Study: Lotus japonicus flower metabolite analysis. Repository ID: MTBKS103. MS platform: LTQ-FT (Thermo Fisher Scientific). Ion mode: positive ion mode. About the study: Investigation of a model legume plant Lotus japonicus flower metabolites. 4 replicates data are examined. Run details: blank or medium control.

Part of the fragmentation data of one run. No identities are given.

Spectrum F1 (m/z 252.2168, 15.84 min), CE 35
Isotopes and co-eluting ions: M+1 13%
[
207.110: 1000
208.178: 97
]

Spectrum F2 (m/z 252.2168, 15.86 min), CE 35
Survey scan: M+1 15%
[
207.100: 1000
208.112: 102
]

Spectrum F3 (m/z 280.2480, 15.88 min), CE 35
[
204.823: 1000
148.983: 317
261.979: 198
167.027: 147
205.886: 132
263.162: 112
240.013: 104
237.932: 88
234.946: 83
180.109: 78
239.052: 77
249.102: 72
163.079: 40
]

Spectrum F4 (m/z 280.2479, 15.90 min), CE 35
[
204.835: 1000
148.991: 351
262.144: 157
240.060: 131
205.869: 126
167.043: 107
234.950: 106
263.005: 93
239.042: 80
234.067: 74
180.130: 62
249.123: 60
238.034: 50
]

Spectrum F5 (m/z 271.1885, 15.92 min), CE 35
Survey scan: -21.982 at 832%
[
230.995: 1000
229.954: 529
253.048: 432
228.962: 256
225.047: 203
252.072: 99
255.036: 78
217.039: 57
248.866: 56
127.059: 55
85.101: 49
227.108: 44
246.879: 44
]

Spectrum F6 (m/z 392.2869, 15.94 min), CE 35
[
149.038: 1000
278.929: 289
166.914: 215
150.119: 93
280.001: 57
259.852: 43
]

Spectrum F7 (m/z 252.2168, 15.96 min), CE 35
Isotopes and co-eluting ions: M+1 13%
[
207.094: 1000
208.118: 104
]

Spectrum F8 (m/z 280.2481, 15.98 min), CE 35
[
204.871: 1000
149.005: 310
262.093: 132
205.959: 129
262.986: 111
166.992: 104
240.059: 95
180.022: 83
237.906: 81
235.060: 80
239.062: 74
249.150: 61
162.950: 52
234.076: 44
]

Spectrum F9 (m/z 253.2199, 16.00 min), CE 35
[
207.052: 1000
208.060: 110
]

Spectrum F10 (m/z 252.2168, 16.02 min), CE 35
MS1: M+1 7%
[
207.088: 1000
208.072: 127
]

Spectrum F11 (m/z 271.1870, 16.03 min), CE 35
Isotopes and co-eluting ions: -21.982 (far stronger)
[
230.924: 1000
229.943: 403
253.088: 292
229.066: 267
225.231: 137
252.125: 111
247.724: 94
248.783: 93
127.059: 84
227.064: 68
254.069: 58
235.160: 57
85.119: 53
]

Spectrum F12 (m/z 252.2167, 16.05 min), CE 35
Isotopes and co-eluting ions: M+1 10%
[
207.107: 1000
208.216: 110
]
